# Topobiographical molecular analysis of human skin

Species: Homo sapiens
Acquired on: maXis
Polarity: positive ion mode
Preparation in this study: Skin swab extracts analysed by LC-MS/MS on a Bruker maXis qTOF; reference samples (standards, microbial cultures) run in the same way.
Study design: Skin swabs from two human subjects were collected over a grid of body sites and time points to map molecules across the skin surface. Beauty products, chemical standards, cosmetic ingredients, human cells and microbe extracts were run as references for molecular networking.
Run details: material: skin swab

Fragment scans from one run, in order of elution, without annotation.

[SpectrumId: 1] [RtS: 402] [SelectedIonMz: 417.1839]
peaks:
Peak: 105.0323 / 136
Peak: 111.0436 / 42
Peak: 129.0517 / 38
Peak: 177.0899 / 104
Peak: 257.0685 / 125
Peak: 275.0775 / 148
Peak: 329.1235 / 29
Peak: 379.1014 / 37
Peak: 385.1164 / 58
Peak: 417.1844 / 999

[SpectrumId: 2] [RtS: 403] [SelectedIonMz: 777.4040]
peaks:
Peak: 101.0573 / 112
Peak: 105.0322 / 355
Peak: 106.0365 / 131
Peak: 111.0422 / 180
Peak: 177.0891 / 472
Peak: 377.1942 / 486
Peak: 378.1934 / 128
Peak: 384.2518 / 136
Peak: 774.5793 / 216
Peak: 777.4045 / 999

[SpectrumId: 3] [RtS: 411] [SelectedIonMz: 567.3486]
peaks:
Peak: 133.0840 / 228
Peak: 177.1111 / 162
Peak: 183.2105 / 90
Peak: 271.2595 / 82
Peak: 315.2867 / 139
Peak: 371.2261 / 647
Peak: 372.2315 / 72
Peak: 553.4284 / 962
Peak: 554.4355 / 186
Peak: 567.3491 / 999

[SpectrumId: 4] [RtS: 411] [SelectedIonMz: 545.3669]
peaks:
Peak: 111.0423 / 318
Peak: 129.0535 / 316
Peak: 201.1116 / 453
Peak: 255.1959 / 228
Peak: 273.1679 / 945
Peak: 313.2354 / 999
Peak: 327.2520 / 298
Peak: 401.2137 / 638
Peak: 513.3423 / 376
Peak: 531.3518 / 479

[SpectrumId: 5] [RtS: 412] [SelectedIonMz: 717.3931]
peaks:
Peak: 111.0407 / 43
Peak: 163.0716 / 39
Peak: 201.1119 / 47
Peak: 423.1983 / 61
Peak: 441.2052 / 48
Peak: 495.2549 / 82
Peak: 496.2595 / 50
Peak: 513.2675 / 109
Peak: 514.2700 / 46
Peak: 717.3934 / 999

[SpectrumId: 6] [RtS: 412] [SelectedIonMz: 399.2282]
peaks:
Peak: 105.0311 / 263
Peak: 105.0683 / 33
Peak: 177.0893 / 999
Peak: 178.0929 / 162
Peak: 196.1320 / 61
Peak: 199.0468 / 36
Peak: 255.1586 / 36
Peak: 379.3246 / 49
Peak: 380.3887 / 44
Peak: 397.2848 / 37

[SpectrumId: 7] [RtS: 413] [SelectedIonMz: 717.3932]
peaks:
Peak: 201.1113 / 108
Peak: 283.2579 / 104
Peak: 313.1668 / 65
Peak: 379.2087 / 66
Peak: 441.2183 / 63
Peak: 473.2720 / 74
Peak: 495.2471 / 181
Peak: 513.2711 / 199
Peak: 514.2762 / 124
Peak: 717.3958 / 999

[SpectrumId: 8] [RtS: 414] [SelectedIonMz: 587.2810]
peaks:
Peak: 105.0329 / 46
Peak: 111.0404 / 39
Peak: 119.0640 / 31
Peak: 177.0897 / 195
Peak: 369.7771 / 33
Peak: 377.1924 / 112
Peak: 463.2340 / 32
Peak: 585.2689 / 52
Peak: 585.3153 / 42
Peak: 587.2817 / 999

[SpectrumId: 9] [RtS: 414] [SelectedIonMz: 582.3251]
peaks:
Peak: 105.0314 / 361
Peak: 111.0442 / 186
Peak: 129.0542 / 219
Peak: 177.0893 / 999
Peak: 243.1574 / 427
Peak: 377.1970 / 536
Peak: 378.1993 / 259
Peak: 443.2567 / 204
Peak: 505.2346 / 142
Peak: 582.3240 / 179

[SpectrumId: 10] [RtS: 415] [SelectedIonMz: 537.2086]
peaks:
Peak: 105.0322 / 65
Peak: 155.1010 / 55
Peak: 171.1260 / 52
Peak: 177.0861 / 117
Peak: 178.0928 / 52
Peak: 246.0723 / 52
Peak: 367.7078 / 52
Peak: 369.2114 / 55
Peak: 417.1809 / 182
Peak: 537.2081 / 999

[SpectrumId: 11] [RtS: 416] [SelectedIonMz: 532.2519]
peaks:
Peak: 105.0320 / 110
Peak: 121.0272 / 87
Peak: 177.0897 / 999
Peak: 178.0946 / 251
Peak: 193.0856 / 249
Peak: 194.0853 / 77
Peak: 321.1347 / 235
Peak: 377.1927 / 164
Peak: 393.1906 / 210
Peak: 394.1859 / 77

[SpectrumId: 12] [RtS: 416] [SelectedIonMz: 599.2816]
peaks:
Peak: 105.0331 / 92
Peak: 111.0438 / 25
Peak: 177.0876 / 137
Peak: 183.0983 / 21
Peak: 256.1618 / 22
Peak: 277.1438 / 62
Peak: 377.1927 / 166
Peak: 378.1978 / 43
Peak: 415.2457 / 22
Peak: 599.2819 / 999

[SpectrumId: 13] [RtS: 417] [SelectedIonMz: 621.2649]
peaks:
Peak: 105.0330 / 228
Peak: 149.0211 / 73
Peak: 163.0738 / 999
Peak: 164.0775 / 68
Peak: 221.1160 / 209
Peak: 369.1329 / 147
Peak: 427.1746 / 105
Peak: 618.4290 / 60
Peak: 619.4399 / 771
Peak: 621.2662 / 956

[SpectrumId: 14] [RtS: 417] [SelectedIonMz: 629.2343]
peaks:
Peak: 105.0327 / 65
Peak: 106.0324 / 33
Peak: 163.0752 / 57
Peak: 243.1494 / 34
Peak: 261.1070 / 81
Peak: 262.1079 / 35
Peak: 311.2915 / 57
Peak: 377.1843 / 48
Peak: 421.2076 / 32
Peak: 629.2346 / 999

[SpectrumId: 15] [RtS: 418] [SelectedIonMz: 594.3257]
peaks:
Peak: 105.0312 / 425
Peak: 177.0899 / 908
Peak: 201.1114 / 352
Peak: 255.1563 / 698
Peak: 377.1959 / 999
Peak: 378.1927 / 363
Peak: 383.2064 / 178
Peak: 455.2571 / 287
Peak: 505.2399 / 200
Peak: 592.3851 / 178

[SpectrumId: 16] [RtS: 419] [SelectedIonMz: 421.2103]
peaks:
Peak: 105.0315 / 144
Peak: 133.0819 / 38
Peak: 177.0907 / 107
Peak: 195.1199 / 27
Peak: 239.1471 / 54
Peak: 251.0485 / 29
Peak: 281.0517 / 128
Peak: 375.2868 / 28
Peak: 402.2101 / 32
Peak: 421.2106 / 999

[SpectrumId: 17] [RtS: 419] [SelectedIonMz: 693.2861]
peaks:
Peak: 105.0321 / 81
Peak: 124.9979 / 83
Peak: 133.1028 / 68
Peak: 149.0576 / 184
Peak: 155.0720 / 54
Peak: 177.0890 / 181
Peak: 252.0495 / 74
Peak: 365.1382 / 65
Peak: 691.4535 / 74
Peak: 693.2873 / 999

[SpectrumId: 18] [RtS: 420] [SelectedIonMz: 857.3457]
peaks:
Peak: 105.0302 / 118
Peak: 111.0428 / 83
Peak: 177.0887 / 470
Peak: 358.2199 / 86
Peak: 377.1942 / 151
Peak: 378.2027 / 145
Peak: 399.1764 / 139
Peak: 417.1850 / 180
Peak: 854.4537 / 228
Peak: 857.3439 / 999

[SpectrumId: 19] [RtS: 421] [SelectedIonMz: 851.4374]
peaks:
Peak: 105.0340 / 175
Peak: 123.0421 / 108
Peak: 129.0551 / 187
Peak: 177.0900 / 260
Peak: 221.1395 / 105
Peak: 377.1948 / 999
Peak: 378.1972 / 295
Peak: 835.3663 / 146
Peak: 849.5575 / 161
Peak: 851.4402 / 993

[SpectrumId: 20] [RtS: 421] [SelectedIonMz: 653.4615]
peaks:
Peak: 133.0849 / 210
Peak: 201.1090 / 477
Peak: 273.1685 / 237
Peak: 311.2935 / 430
Peak: 337.1038 / 999
Peak: 338.1075 / 421
Peak: 365.1376 / 233
Peak: 401.2202 / 223
Peak: 651.3317 / 197
Peak: 653.4674 / 690

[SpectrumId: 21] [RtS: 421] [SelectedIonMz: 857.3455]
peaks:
Peak: 105.0314 / 216
Peak: 111.0449 / 133
Peak: 177.0910 / 403
Peak: 178.0902 / 139
Peak: 255.1575 / 116
Peak: 378.1927 / 104
Peak: 400.1744 / 119
Peak: 417.1880 / 418
Peak: 481.1562 / 187
Peak: 857.3469 / 999

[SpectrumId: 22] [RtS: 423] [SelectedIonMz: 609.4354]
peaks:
Peak: 163.0746 / 699
Peak: 164.0772 / 211
Peak: 177.1088 / 207
Peak: 221.1172 / 305
Peak: 311.2533 / 211
Peak: 311.2885 / 264
Peak: 395.3657 / 808
Peak: 396.3700 / 284
Peak: 601.4208 / 223
Peak: 609.4363 / 999

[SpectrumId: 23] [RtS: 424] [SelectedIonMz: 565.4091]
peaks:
Peak: 117.0891 / 65
Peak: 133.0859 / 167
Peak: 221.1368 / 67
Peak: 401.2144 / 74
Peak: 545.3711 / 94
Peak: 556.8937 / 252
Peak: 557.3984 / 213
Peak: 557.9026 / 79
Peak: 563.3931 / 99
Peak: 565.4097 / 999

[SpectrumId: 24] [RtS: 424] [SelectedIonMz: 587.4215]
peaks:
Peak: 177.0898 / 439
Peak: 177.1155 / 180
Peak: 311.2649 / 165
Peak: 337.1082 / 149
Peak: 377.1918 / 290
Peak: 571.3002 / 282
Peak: 572.3040 / 192
Peak: 578.9062 / 325
Peak: 579.4151 / 212
Peak: 587.4210 / 999

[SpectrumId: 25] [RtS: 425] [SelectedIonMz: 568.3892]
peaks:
Peak: 133.0840 / 179
Peak: 333.1845 / 113
Peak: 556.8956 / 369
Peak: 557.3987 / 358
Peak: 557.8964 / 126
Peak: 560.3724 / 107
Peak: 565.4108 / 767
Peak: 565.9131 / 791
Peak: 566.4109 / 639
Peak: 568.3857 / 999

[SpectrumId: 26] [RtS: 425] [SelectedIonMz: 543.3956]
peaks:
Peak: 133.0851 / 109
Peak: 221.1367 / 37
Peak: 527.3508 / 38
Peak: 534.8849 / 356
Peak: 535.3858 / 245
Peak: 535.8861 / 120
Peak: 537.3659 / 152
Peak: 537.8644 / 78
Peak: 538.3579 / 39
Peak: 543.3970 / 999

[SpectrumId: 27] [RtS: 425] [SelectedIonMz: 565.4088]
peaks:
Peak: 133.0849 / 133
Peak: 241.1038 / 102
Peak: 327.2508 / 226
Peak: 328.2580 / 117
Peak: 545.3719 / 109
Peak: 556.8958 / 188
Peak: 557.4141 / 152
Peak: 559.3672 / 200
Peak: 563.3828 / 188
Peak: 565.4082 / 999

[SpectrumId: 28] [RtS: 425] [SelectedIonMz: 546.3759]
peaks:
Peak: 273.1722 / 126
Peak: 534.8845 / 358
Peak: 535.3868 / 321
Peak: 535.8868 / 203
Peak: 537.3622 / 235
Peak: 537.8636 / 168
Peak: 543.3983 / 999
Peak: 543.8990 / 669
Peak: 544.4006 / 365
Peak: 546.3742 / 966

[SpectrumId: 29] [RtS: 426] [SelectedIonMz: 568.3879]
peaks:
Peak: 273.1676 / 462
Peak: 327.2689 / 377
Peak: 365.1314 / 339
Peak: 428.1580 / 434
Peak: 557.3926 / 311
Peak: 559.8771 / 377
Peak: 565.4082 / 547
Peak: 565.9060 / 999
Peak: 566.3488 / 349
Peak: 566.4143 / 688

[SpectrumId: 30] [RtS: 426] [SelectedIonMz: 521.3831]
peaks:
Peak: 133.0839 / 123
Peak: 230.1481 / 51
Peak: 285.2780 / 77
Peak: 414.7632 / 62
Peak: 512.8707 / 530
Peak: 513.3726 / 219
Peak: 513.8711 / 126
Peak: 515.3456 / 256
Peak: 515.8469 / 89
Peak: 521.3831 / 999
